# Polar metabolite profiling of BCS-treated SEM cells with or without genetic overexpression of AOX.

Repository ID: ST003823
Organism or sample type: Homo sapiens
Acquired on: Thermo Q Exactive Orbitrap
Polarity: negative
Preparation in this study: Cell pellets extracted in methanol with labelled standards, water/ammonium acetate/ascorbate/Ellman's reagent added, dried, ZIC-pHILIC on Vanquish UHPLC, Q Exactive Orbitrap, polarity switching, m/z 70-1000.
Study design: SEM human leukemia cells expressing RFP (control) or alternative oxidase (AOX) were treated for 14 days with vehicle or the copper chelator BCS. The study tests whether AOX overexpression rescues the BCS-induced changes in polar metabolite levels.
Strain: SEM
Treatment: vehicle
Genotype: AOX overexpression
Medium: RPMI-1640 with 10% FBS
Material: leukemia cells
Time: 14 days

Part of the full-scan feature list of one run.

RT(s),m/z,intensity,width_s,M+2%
363,364.052,1.1e6,15,-
363,226.996,6.8e5,25,-
363,115.004,6.3e5,24,-
363,208.986,4.5e5,25,-
363,191.039,4.1e5,22,-
363,112.012,3.9e5,22,-
363,423.059,2.0e5,13,-
363,281.248,1.7e5,14,-
363,418.043,1.4e5,9,-
363,297.047,1.1e5,12,-
363,405.048,1.0e5,9,-
363,263.041,1.0e5,10,-
363,248.002,8.0e4,3,-
365,275.039,1.4e5,15,-
365,503.196,6.6e4,10,-
365,174.012,1.2e6,16,-
365,192.023,1.2e6,31,-
365,365.036,9.3e5,16,-
365,408.046,6.7e5,24,-
365,127.004,3.7e5,27,-
365,118.014,3.2e5,13,-
365,365.055,3.0e5,7,-
365,205.035,2.4e5,13,-
365,214.009,2.0e5,19,-
365,287.005,1.6e5,9,-
365,223.028,1.6e5,3,-
365,389.052,1.2e5,10,-
365,605.004,9.8e4,7,-
365,385.052,8.8e4,10,-
365,426.056,8.8e4,7,-
366,427.940,8.0e4,4,-
366,401.057,6.5e5,22,-
366,146.018,1.9e5,12,-
366,98.025,1.8e5,19,-
366,349.030,1.7e5,16,-
366,86.033,1.6e5,21,-
366,382.063,1.3e5,10,-
366,395.166,1.3e5,9,-
366,419.068,1.2e5,12,-
366,152.035,1.1e5,7,-
366,291.008,9.2e4,4,-
366,354.011,7.1e4,3,-
366,487.021,6.5e4,13,-
367,538.012,5.4e5,25,-
368,157.123,1.2e6,142,-
368,175.025,8.1e5,21,-
368,599.019,6.2e5,3,-
368,87.885,5.0e5,6,-
368,171.139,4.9e5,137,-
368,427.054,4.8e5,4,-
368,248.973,4.6e5,131,-
368,219.015,4.1e5,18,-
368,148.033,4.0e5,21,-
368,124.988,3.8e5,22,-
368,384.050,3.5e5,19,-
368,151.981,3.3e5,9,-
368,100.012,3.2e5,21,-
368,425.003,2.9e5,3,-
368,172.025,2.6e5,21,-
368,509.033,2.4e5,24,-
368,175.013,2.0e5,18,-
368,407.028,1.7e5,16,-
368,135.971,1.4e5,72,-
368,583.061,1.4e5,10,-
368,297.153,1.4e5,3,-
368,218.030,1.3e5,6,-
368,277.943,1.2e5,7,-
368,218.024,1.2e5,40,-
368,394.744,1.1e5,4,-
368,249.150,1.0e5,10,-
368,362.810,8.9e4,11,-
368,528.046,8.5e4,10,-
368,384.098,8.2e4,6,-
368,269.248,7.8e4,3,-
368,307.047,6.9e4,4,-
369,539.011,1.7e5,18,-
369,402.060,8.0e4,21,-
369,288.041,6.6e4,8,-
369,71.014,7.9e5,19,-
369,390.049,4.4e5,28,-
369,277.018,3.3e5,43,-
369,261.010,2.6e5,17,-
369,113.991,2.6e5,24,-
369,573.031,2.2e5,22,-
369,129.024,2.1e5,12,-
369,294.993,1.9e5,24,-
369,72.993,1.8e5,28,-
369,199.022,1.4e5,31,-
369,154.995,1.4e5,6,-
369,222.982,1.2e5,6,-
369,322.981,1.1e5,4,-
369,274.893,9.6e4,16,-
369,436.047,7.3e4,6,-
370,294.179,8.7e4,10,-
371,365.994,8.4e5,50,-
371,780.952,3.8e5,42,-
371,394.986,3.8e5,10,-
371,120.999,3.7e5,18,-
371,527.043,2.9e5,18,-
371,80.780,2.1e5,6,-
